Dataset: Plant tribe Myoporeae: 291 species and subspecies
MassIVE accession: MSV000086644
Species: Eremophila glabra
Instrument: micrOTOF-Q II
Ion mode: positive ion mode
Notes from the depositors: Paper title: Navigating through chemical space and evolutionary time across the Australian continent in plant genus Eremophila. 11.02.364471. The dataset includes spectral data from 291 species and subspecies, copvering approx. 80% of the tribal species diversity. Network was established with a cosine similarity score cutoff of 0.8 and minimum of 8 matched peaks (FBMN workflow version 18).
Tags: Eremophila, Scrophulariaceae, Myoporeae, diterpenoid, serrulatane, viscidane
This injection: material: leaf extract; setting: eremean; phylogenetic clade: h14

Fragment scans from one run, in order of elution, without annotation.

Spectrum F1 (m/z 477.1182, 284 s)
97.0286;11.2
145.0245;5.1
149.0806;4.3
153.0523;5.7
163.0396;100.0
164.0449;14.7
177.0682;4.3
181.0468;4.4
209.0804;6.7
307.0968;5.6
325.0926;15.5
325.1411;7.6
326.0995;4.9

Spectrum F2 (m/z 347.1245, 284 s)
69.0327;5.5
69.0694;100.0
70.0736;7.9
71.0125;15.8
73.0284;26.8
73.0657;5.9
85.0273;38.3
95.0108;14.0
97.0704;14.5
99.0046;6.8
101.0223;7.9
103.0395;19.6
113.0237;32.7
115.0761;8.5
131.0346;9.7
141.0173;18.9
159.0390;5.8
171.0999;33.0

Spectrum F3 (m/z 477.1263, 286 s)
85.0329;3.0
97.0275;4.7
111.0699;3.5
123.0422;6.8
127.0425;3.4
149.0578;3.2
153.0580;5.3
163.0388;100.0
164.0414;16.7
165.0482;4.1
181.0421;4.2
279.0923;4.1
325.0952;14.7
325.1632;4.7

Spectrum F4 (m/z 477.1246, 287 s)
69.0316;2.7
97.0285;8.9
123.0425;3.4
127.0650;2.8
149.0624;2.4
153.0591;4.1
163.0397;100.0
164.0465;11.9
165.1587;2.5
181.0497;7.1
203.0699;3.1
209.0730;3.1
214.0413;2.6
269.0687;3.6
298.0800;2.8
315.0844;3.6
325.0855;19.4

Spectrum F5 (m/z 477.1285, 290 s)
97.0301;4.0
127.0418;2.1
135.0447;2.1
153.0583;4.7
163.0398;100.0
164.0432;11.6
181.0506;6.3
325.0938;11.5

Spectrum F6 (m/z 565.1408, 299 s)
325.0728;28.1
379.0806;43.1
391.0874;21.3
397.0882;33.3
409.0936;85.8
427.1003;100.0
439.0949;21.5
445.1125;43.1
451.1036;24.1
457.1165;38.9
469.1084;42.7
481.1233;31.9
493.1257;26.7
499.1264;49.6
511.1244;83.5
529.1329;74.3
530.1313;22.9
547.1462;52.4

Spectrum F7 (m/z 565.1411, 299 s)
325.0677;25.8
379.0857;36.2
397.0858;36.5
409.0891;86.8
410.0976;28.1
427.1048;100.0
439.1056;23.3
445.1158;42.7
451.1072;20.3
457.1103;38.6
469.1157;39.3
481.1168;38.8
493.1189;25.1
499.1274;33.7
511.1229;64.6
529.1401;92.3
530.1364;36.4
547.1493;39.2

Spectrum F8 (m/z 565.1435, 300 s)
379.0792;55.2
391.0841;30.1
397.0910;26.0
409.0923;80.3
410.1011;34.4
427.1065;100.0
445.1165;59.1
451.1092;31.4
457.1123;53.9
469.1141;63.9
481.1104;35.6
493.1089;33.0
499.1285;51.0
511.1274;89.0
512.1364;26.2
529.1310;96.8
530.1378;36.9
547.1490;58.7

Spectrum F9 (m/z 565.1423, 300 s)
379.0838;35.5
397.0889;31.9
409.0911;55.7
410.0952;18.1
427.1008;100.0
428.1077;23.0
445.1053;45.8
446.1201;18.7
457.1081;35.0
469.1104;37.8
481.1161;38.7
493.1144;30.1
499.1224;36.0
511.1201;75.1
512.1257;23.6
529.1306;58.2
530.1339;29.2
547.1387;41.7

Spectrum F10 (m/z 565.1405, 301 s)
355.0789;37.5
379.0803;40.3
409.0938;70.2
427.1021;100.0
428.1078;33.8
445.1138;37.1
451.0997;20.3
457.1100;28.3
469.1117;44.3
475.1202;26.1
481.1155;40.3
493.1100;22.2
499.1241;45.8
511.1263;69.7
512.1249;28.5
529.1411;76.1
530.1305;19.7
547.1525;76.5

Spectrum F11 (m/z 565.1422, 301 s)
379.0821;37.2
397.0947;29.5
409.0941;70.8
410.0963;20.0
427.1052;100.0
428.1007;25.3
445.1131;44.1
451.0982;18.0
457.1211;24.9
469.1124;32.0
481.1091;37.5
493.1129;21.6
499.1211;22.9
499.1465;23.7
511.1219;52.8
512.1296;18.9
529.1322;67.7
547.1462;48.1

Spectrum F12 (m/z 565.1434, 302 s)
379.0814;35.5
391.0857;25.0
397.0903;24.3
409.0919;92.1
427.1005;100.0
428.1057;26.8
445.1142;25.8
457.1107;33.1
469.1088;40.2
475.1155;25.0
481.1185;24.5
493.1227;19.8
499.1257;32.7
511.1220;56.8
512.1304;24.4
529.1349;68.7
530.1356;22.2
547.1454;41.1

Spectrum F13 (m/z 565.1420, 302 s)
325.0855;15.3
379.0811;32.4
391.0816;26.3
397.0878;18.4
409.0925;76.0
410.0915;22.8
427.1025;100.0
428.1024;35.2
433.0908;15.2
445.1077;34.2
457.1089;17.2
481.1124;30.3
493.1169;22.1
499.1289;33.0
511.1254;52.0
512.1278;24.9
529.1362;64.8
547.1414;35.5

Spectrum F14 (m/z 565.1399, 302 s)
379.0836;27.7
391.0836;19.5
409.0905;77.6
427.0996;100.0
428.1109;22.7
445.1143;18.1
457.1076;22.1
469.1151;17.5
475.1143;18.0
481.1169;30.8
482.1120;14.7
493.1133;18.3
499.1220;34.9
511.1229;67.2
512.1337;22.6
529.1355;56.1
530.1357;15.4
547.1443;31.2

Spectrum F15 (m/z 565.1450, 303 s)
325.0715;21.1
379.0815;31.0
409.0927;73.5
410.0939;25.6
427.1009;100.0
428.1125;28.4
445.1104;21.9
457.1093;30.5
469.1126;18.7
481.1120;33.3
493.1176;24.6
499.1333;25.6
511.1237;70.6
512.1236;23.8
529.1375;65.6
530.1302;23.7
547.1429;41.6
565.1530;19.2

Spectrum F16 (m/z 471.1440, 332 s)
71.0485;32.1
85.0296;43.8
97.0282;6.9
129.0573;23.1
147.0675;8.2
163.0385;100.0
164.0418;19.4
181.0559;5.2
207.1343;13.5
309.0947;5.5
325.0873;19.2
325.1228;16.7

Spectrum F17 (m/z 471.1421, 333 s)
71.0485;25.8
85.0281;46.3
86.0921;5.0
87.0363;4.3
95.0856;5.1
127.0401;4.7
129.0570;17.0
145.0253;4.2
147.0605;10.1
163.0394;100.0
164.0403;10.3
181.0625;6.7
207.1497;5.5
325.0944;9.2
326.0878;6.7

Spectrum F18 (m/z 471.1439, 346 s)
71.0491;29.5
72.0556;2.7
83.0478;2.4
85.0289;32.9
129.0558;23.0
147.0619;7.5
163.0381;100.0
164.0402;11.9
165.0530;2.0
181.0493;3.5
273.0929;2.6
325.0917;12.6
326.0924;2.3

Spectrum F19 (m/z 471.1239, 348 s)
71.0484;29.3
72.0546;2.1
85.0292;28.7
129.0541;28.2
130.0590;2.7
147.0648;12.9
163.0391;100.0
164.0423;11.3
181.0507;3.2
309.1005;2.0
325.0931;8.9
326.0957;3.6

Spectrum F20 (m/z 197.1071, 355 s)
67.0551;18.5
77.0389;15.2
79.0573;18.9
81.0699;7.8
91.0570;27.4
93.0697;27.1
95.0509;11.9
95.0828;7.7
105.0726;32.8
106.0731;10.8
107.0844;77.6
109.0646;10.9
119.0882;12.2
133.1015;100.0
135.1167;12.3
146.0690;7.7
161.0939;21.4
179.1047;21.0

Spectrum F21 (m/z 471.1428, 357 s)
71.0489;35.3
85.0279;48.4
103.0390;3.7
111.0459;2.9
129.0556;19.8
147.0679;9.4
163.0387;100.0
164.0435;11.3
165.0448;2.6
181.0488;3.5
191.0358;2.1
325.0945;14.2

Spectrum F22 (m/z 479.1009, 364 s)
117.0293;3.9
123.1145;3.6
153.1261;8.6
163.0410;100.0
164.0453;5.1
303.0591;4.2
307.0643;3.7
317.0640;88.3
318.0676;21.9
319.0781;5.7
325.0922;28.7

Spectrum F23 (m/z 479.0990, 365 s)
97.0253;5.6
115.0343;5.3
133.0497;4.6
153.0659;4.7
153.1256;9.2
163.0379;88.1
164.0414;15.2
165.0387;4.9
181.0615;5.2
225.0553;4.4
248.9389;4.5
317.0681;100.0
318.0755;20.0
319.0716;6.2
325.0952;20.3

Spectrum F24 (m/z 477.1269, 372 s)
97.0275;3.5
135.0426;2.8
145.0257;2.5
153.0534;4.4
163.0383;100.0
164.0398;13.1
175.0424;2.7
181.0531;5.6
189.0647;2.7
297.1087;2.4
307.0782;3.7
317.0665;42.6
318.0699;4.6
325.0954;18.6
325.1519;5.0
326.1005;2.8

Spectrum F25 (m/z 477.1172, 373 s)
97.0308;4.3
107.0534;2.6
135.0402;2.5
145.0269;6.5
147.0448;2.6
153.0554;9.2
163.0388;100.0
164.0399;9.2
167.1069;2.5
181.0515;3.5
302.0569;3.8
307.0844;2.5
317.0652;35.9
318.1301;2.7
325.0916;12.3
326.0922;2.7
326.1852;2.7

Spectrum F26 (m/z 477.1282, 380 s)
97.0285;5.1
135.0474;2.5
153.0539;6.2
163.0388;100.0
164.0434;11.0
181.0468;6.1
265.0719;2.3
307.0824;3.8
325.0897;15.8
326.0971;3.8

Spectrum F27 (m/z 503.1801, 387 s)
85.0284;8.6
97.0304;8.1
137.0592;100.0
138.0612;7.5
145.0471;7.6
161.0639;8.6
163.0727;6.3
175.0746;34.5
176.0829;8.9
199.0757;9.1
251.1071;11.1
259.0751;8.1
279.1008;14.2
281.1293;6.5
291.0998;9.0
292.1075;10.5
311.1309;37.2
323.1265;26.3

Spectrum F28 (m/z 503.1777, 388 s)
85.0294;14.1
87.0406;11.5
97.0282;10.8
127.0408;13.8
137.0590;100.0
138.0650;11.7
161.0575;8.2
163.0750;14.5
175.0764;42.0
176.0785;7.3
187.0737;16.5
199.0762;20.2
279.1027;20.2
291.1055;27.6
292.1126;7.7
311.1254;28.9
312.1327;13.4
323.1237;27.3

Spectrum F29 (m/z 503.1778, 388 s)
85.0289;22.2
97.0261;11.0
127.0415;7.2
137.0608;100.0
138.0667;6.2
145.0506;8.9
161.0588;16.6
163.0737;10.2
175.0779;63.9
199.0755;12.7
279.1010;17.7
291.0966;12.8
292.1140;7.4
295.1285;6.5
311.1307;33.7
312.1284;12.5
323.1316;25.8
324.1356;7.8

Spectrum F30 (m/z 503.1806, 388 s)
81.0319;12.4
85.0280;19.6
127.0427;10.1
137.0608;100.0
161.0619;23.1
163.0767;17.5
175.0761;58.1
187.0775;11.5
199.0779;13.1
251.1154;9.2
279.1078;27.6
291.1003;27.9
292.1177;13.7
311.1305;37.4
312.1352;9.6
323.1342;28.9
324.1300;14.6
325.1527;9.5

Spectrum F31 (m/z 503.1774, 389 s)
85.0303;14.9
127.0379;11.9
128.0430;8.0
137.0606;100.0
138.0607;19.1
145.0490;9.2
161.0603;16.4
163.0705;21.3
175.0778;46.1
176.0798;8.0
187.0782;8.4
199.0732;26.8
251.1143;8.1
279.1009;31.0
291.1016;14.9
292.1013;9.7
311.1270;47.9
323.1304;28.9

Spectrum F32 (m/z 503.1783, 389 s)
85.0307;15.9
137.0598;100.0
161.0696;8.2
163.0764;7.0
175.0768;53.8
176.0774;6.7
187.0814;13.7
199.0753;13.1
251.1061;6.6
263.1020;6.8
279.1044;12.0
291.1004;17.1
292.1094;11.0
311.1288;25.7
312.1371;8.8
323.1317;31.5
324.1316;8.8
325.1376;9.7

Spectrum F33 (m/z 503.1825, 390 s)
85.0283;23.4
97.0273;10.3
127.0359;8.5
137.0605;100.0
145.0520;6.6
161.0583;21.4
163.0716;12.5
175.0774;45.0
187.0761;10.0
199.0806;9.7
251.1047;10.9
263.1106;6.7
279.0997;23.4
291.1058;16.9
311.1281;35.3
312.1358;9.5
323.1286;24.4
324.1544;10.1

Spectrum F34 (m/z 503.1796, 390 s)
85.0275;19.3
127.0389;8.7
137.0607;100.0
138.0646;15.2
161.0601;28.9
163.0739;11.7
175.0757;44.1
176.0765;7.1
187.0738;11.4
199.0743;16.0
251.1061;8.5
279.1020;23.3
280.1059;7.7
291.1029;17.6
292.1057;7.9
311.1251;37.0
312.1318;13.1
323.1300;32.9

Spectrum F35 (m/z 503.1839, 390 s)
85.0290;13.9
97.0266;7.6
127.0370;13.0
137.0598;100.0
138.0599;12.6
145.0515;9.1
161.0611;12.8
163.0733;15.2
175.0764;58.3
187.0742;9.5
199.0745;14.9
279.1127;20.1
291.1004;23.7
292.1086;12.2
311.1268;38.1
312.1317;9.5
323.1282;25.8
325.1470;6.3

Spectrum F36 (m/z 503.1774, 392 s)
69.0379;10.1
85.0264;28.1
87.0466;8.1
97.0276;11.2
137.0589;100.0
161.0585;13.1
163.0765;15.4
175.0768;78.2
176.0764;9.8
187.0752;8.4
199.0767;17.9
217.0816;8.4
279.0992;24.6
291.1051;21.8
292.1070;14.4
295.1385;8.7
311.1243;55.1
323.1302;26.2

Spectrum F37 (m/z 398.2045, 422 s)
81.0693;4.4
185.0694;4.2
225.0985;6.0
227.1095;5.4
239.1107;5.1
243.1002;5.2
257.1181;4.2
283.1754;5.3
285.1143;4.4
299.1602;4.4
327.1591;100.0
328.1651;18.2
345.1723;35.3
345.2564;4.6
346.1728;7.4
346.2435;6.1

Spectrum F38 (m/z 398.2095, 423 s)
201.1085;4.4
239.0988;4.5
245.0874;5.2
271.0940;4.1
283.1771;9.1
299.1692;5.8
309.1490;5.3
327.1617;100.0
328.1743;19.0
328.2443;7.3
329.1634;4.2
345.1686;30.4
346.1715;9.8

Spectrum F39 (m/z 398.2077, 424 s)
127.1164;5.9
175.1054;3.7
201.0767;3.6
227.1088;5.4
232.7737;4.4
241.1977;4.7
271.0934;7.4
281.1775;4.7
283.1674;7.9
299.1621;10.0
309.1335;5.4
327.1605;100.0
328.1613;19.1
345.1681;31.8
346.1794;4.9
347.1931;5.0

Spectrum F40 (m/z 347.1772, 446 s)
69.0683;9.0
159.0799;18.1
175.0751;9.5
187.0748;10.1
187.1132;22.7
191.0707;11.2
201.0906;17.9
201.1272;45.0
202.1252;13.5
203.0685;8.5
215.1149;15.7
229.1233;21.9
241.1644;8.9
243.1413;8.1
257.1896;40.5
285.1847;26.2
329.1768;100.0
330.1756;19.7

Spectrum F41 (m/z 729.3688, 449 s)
329.1756;41.1
330.1806;9.8
347.1865;100.0
348.1898;23.9
349.1926;2.8
365.1983;5.2

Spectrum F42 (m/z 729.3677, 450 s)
329.1781;39.6
329.8098;2.4
330.1796;10.0
347.1842;100.0
348.1893;26.7
349.1908;3.4
365.1917;5.2
365.2595;2.0

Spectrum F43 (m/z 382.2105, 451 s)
173.1130;5.4
191.0735;11.0
201.1263;12.0
229.1199;9.4
229.1622;8.5
243.2012;5.5
257.1945;10.9
267.1761;5.3
285.2029;10.1
286.1893;7.9
301.1820;6.9
311.1548;8.6
329.1765;97.0
330.1792;19.3
347.1878;100.0
347.3876;6.2
348.1900;22.5
349.1855;6.4

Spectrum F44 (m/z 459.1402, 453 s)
81.0702;12.4
97.0267;7.3
105.0192;8.4
109.0287;9.2
127.0406;33.3
133.0653;42.6
145.0525;18.0
149.0602;8.0
151.0756;25.4
161.0595;95.1
162.0686;11.3
175.0734;7.8
179.0712;61.1
183.1056;11.7
193.0863;100.0
194.0889;11.8
211.0913;12.6
231.0519;11.0

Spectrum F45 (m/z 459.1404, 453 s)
81.0704;8.4
85.0288;21.3
105.0176;13.9
109.0275;5.6
127.0394;21.8
133.0636;41.5
145.0492;14.0
151.0782;30.5
161.0599;100.0
162.0630;6.6
179.0733;39.5
193.0865;89.5
194.0881;12.5
211.0936;12.8
213.0366;7.0
223.0763;6.0
231.0564;6.0
301.0996;6.0

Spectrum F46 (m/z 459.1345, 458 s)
85.0285;16.3
99.0455;9.6
105.0208;13.0
109.0664;9.8
127.0386;25.1
133.0661;44.2
134.0670;8.1
135.0802;9.6
139.0443;8.1
145.0480;18.6
151.0753;19.1
161.0595;100.0
165.0901;8.6
171.0748;12.0
179.0703;44.2
193.0859;67.5
194.0887;13.9
231.0457;9.6

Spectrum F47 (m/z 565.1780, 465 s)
177.0562;100.0
178.0640;8.7
191.0741;4.1
195.0638;3.5
321.0966;10.2
339.1075;16.1

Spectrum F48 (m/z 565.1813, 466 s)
109.0263;2.3
145.0284;2.7
177.0561;100.0
178.0545;11.1
191.0750;3.2
195.0621;3.8
321.0986;8.2
321.1535;2.6
322.1013;3.9
339.1053;18.0
340.1052;4.3

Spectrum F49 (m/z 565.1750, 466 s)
145.0316;2.6
177.0546;100.0
178.0578;12.0
191.0662;4.1
193.0781;2.5
195.0701;5.7
195.1202;2.5
321.0949;8.5
339.1107;15.4
340.1126;7.5
467.7141;2.9

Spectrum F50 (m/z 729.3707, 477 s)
163.0921;4.2
259.0808;4.5
329.1762;73.0
329.3259;3.9
330.1795;16.2
330.2319;4.3
331.1793;3.6
347.1878;100.0
348.1862;22.6
365.1955;4.1

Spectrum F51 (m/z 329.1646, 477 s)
69.0675;25.9
147.0809;51.3
159.0788;74.9
171.0790;19.9
173.0930;24.9
174.0670;49.6
175.0753;100.0
185.0996;16.9
187.0754;27.1
189.0927;16.2
191.0643;16.1
201.0929;30.0
201.1241;33.7
203.0701;29.2
213.1280;21.1
217.0850;15.9
229.1191;16.5
311.1680;25.5

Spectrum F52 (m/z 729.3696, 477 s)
329.1748;67.5
330.1775;15.9
347.1876;100.0
348.1897;23.8
349.1981;2.4
365.2043;2.6

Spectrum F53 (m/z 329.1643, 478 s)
69.0683;21.5
145.0658;16.3
147.0819;33.3
159.0810;61.0
171.0893;14.2
173.0999;15.2
174.0663;26.5
175.0761;100.0
187.0761;16.1
191.0706;13.1
197.1047;13.4
201.0937;26.4
201.1238;32.2
213.0889;14.7
213.1256;14.2
217.0981;13.7
227.1014;14.4
311.1610;31.7

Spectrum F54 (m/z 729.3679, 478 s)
329.1744;74.8
330.1797;16.4
347.1862;100.0
348.1913;18.0
349.1918;3.3
349.2477;2.2
365.1876;3.5

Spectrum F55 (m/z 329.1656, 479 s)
69.0703;30.2
83.0863;12.5
145.0660;17.2
147.0814;35.7
159.0815;48.4
173.0591;13.0
173.0947;18.7
174.0710;36.2
175.0747;100.0
187.0721;22.4
187.1095;31.7
201.0908;28.8
201.1266;31.2
213.1248;15.9
217.1177;15.7
229.1268;17.2
241.1249;12.8
311.1629;12.1

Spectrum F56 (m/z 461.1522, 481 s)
85.0299;6.9
105.0221;5.8
115.0348;8.3
117.0704;8.9
127.0431;9.5
135.0838;18.3
135.1283;5.7
137.0912;5.7
145.0552;9.7
163.0763;52.0
163.1479;5.4
177.0908;10.1
181.0876;24.1
195.1016;100.0
196.1038;12.5
213.1122;6.4
231.0498;7.4
249.0570;6.6

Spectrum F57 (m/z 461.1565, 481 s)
85.0261;5.7
93.0688;9.5
109.0294;6.2
127.0383;8.7
135.0806;22.7
136.0815;4.6
137.0978;7.0
145.0518;13.7
163.0749;49.8
164.0807;7.9
177.0911;8.6
181.0847;28.3
193.0849;6.6
195.1022;100.0
196.1054;12.3
213.1086;8.6
231.0492;7.7
249.0747;4.4

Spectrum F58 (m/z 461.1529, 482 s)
81.0328;7.4
85.0295;5.6
105.0160;6.7
115.0399;7.4
127.0411;6.0
135.0800;16.6
137.0947;7.8
145.0524;6.5
147.0383;5.3
163.0740;70.9
177.0966;6.5
181.0863;35.8
182.0877;9.4
193.0846;5.4
195.1022;100.0
196.1041;15.2
213.1126;10.3
411.1472;5.6

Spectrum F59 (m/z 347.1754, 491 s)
69.0726;9.9
159.0831;12.4
174.0754;7.4
175.0741;12.4
185.1013;7.9
189.0571;9.9
191.0702;13.0
199.0752;9.3
201.1165;8.7
203.0655;8.5
211.1069;7.8
217.0859;13.2
227.1047;8.8
241.1156;10.3
257.1887;8.0
329.1748;100.0
330.1801;26.6
331.1878;7.5

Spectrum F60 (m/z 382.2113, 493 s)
175.0662;4.1
191.0708;5.8
201.0847;5.7
201.2242;4.2
215.1070;4.1
285.1854;13.5
311.1617;5.3
329.1735;100.0
329.3055;5.7
330.1833;27.1
347.1899;34.5
347.3036;6.3
348.1934;7.3

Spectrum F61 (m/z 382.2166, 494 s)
69.0663;5.0
109.0957;7.1
175.0722;5.6
201.0868;7.1
201.1316;4.9
215.1156;4.7
229.1243;6.2
241.1232;6.4
257.1870;5.0
285.1874;14.3
301.1731;9.2
311.1701;4.9
329.1753;100.0
330.1762;19.8
330.2505;7.3
331.1696;5.0
347.1859;45.2
348.1835;4.9

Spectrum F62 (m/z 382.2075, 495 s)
187.0778;4.6
191.0641;8.0
201.1154;8.7
202.1086;4.6
203.0645;10.0
211.1237;6.1
216.1078;5.9
241.1216;5.4
243.1086;5.2
257.1202;4.6
257.1931;6.3
285.1844;13.3
329.1753;100.0
330.1788;35.9
347.1914;26.5
348.1883;15.0

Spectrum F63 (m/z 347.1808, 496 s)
69.0681;7.2
147.0825;5.3
159.0796;13.8
173.0945;5.3
175.0760;11.0
187.0726;6.7
191.0714;11.7
199.0726;5.7
201.0950;7.3
201.1184;7.2
203.0740;4.8
217.0855;9.3
241.1226;5.2
257.1870;6.8
311.1631;8.9
329.1738;100.0
330.1777;18.0
347.1826;20.5

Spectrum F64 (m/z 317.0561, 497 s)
173.0978;9.8
187.1117;9.8
229.1142;7.4
274.0461;9.4
299.1161;6.3
302.0405;100.0
303.0449;18.9

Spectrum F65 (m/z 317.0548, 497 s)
168.0037;4.3
173.0959;4.0
228.1503;3.5
229.1150;3.9
274.0844;3.5
287.0593;4.0
302.0417;100.0
303.0432;15.1
304.0501;4.0

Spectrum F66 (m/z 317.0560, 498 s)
105.0663;3.6
173.0939;3.9
231.1331;3.1
271.0995;3.2
275.0428;3.2
300.0782;3.4
302.0443;100.0
303.0450;20.8
304.1119;3.5

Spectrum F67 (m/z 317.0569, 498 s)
84.0387;2.9
168.0031;3.1
274.0525;3.2
287.0578;3.0
297.0178;3.0
299.1481;2.4
302.0440;100.0
302.1892;2.9
303.0475;12.7
304.0414;2.5

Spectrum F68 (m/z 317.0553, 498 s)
168.0147;2.9
274.0412;2.4
274.0839;2.1
302.0432;100.0
303.0480;18.9
304.0370;4.4

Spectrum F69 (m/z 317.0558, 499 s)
168.0045;3.1
274.0558;3.2
299.0825;2.6
302.0432;100.0
302.1690;2.2
303.0443;22.0
304.0427;3.5

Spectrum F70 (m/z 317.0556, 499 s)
168.0067;2.0
287.0609;2.4
302.0426;100.0
303.0493;16.9
304.0493;2.7

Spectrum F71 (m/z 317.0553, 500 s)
168.0112;2.5
302.0432;100.0
303.0441;19.2
304.0483;4.3

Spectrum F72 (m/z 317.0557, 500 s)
168.0060;3.7
302.0430;100.0
303.0516;11.4
304.0526;3.4

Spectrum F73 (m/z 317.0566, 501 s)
145.1008;2.4
168.0049;3.4
173.0972;3.3
175.1073;2.8
271.0675;2.3
302.0437;100.0
303.0443;16.4

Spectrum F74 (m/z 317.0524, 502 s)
168.0038;4.6
173.0943;4.8
174.0941;2.2
177.1038;2.1
253.1738;2.2
302.0440;100.0
303.0466;15.1
304.0512;2.7
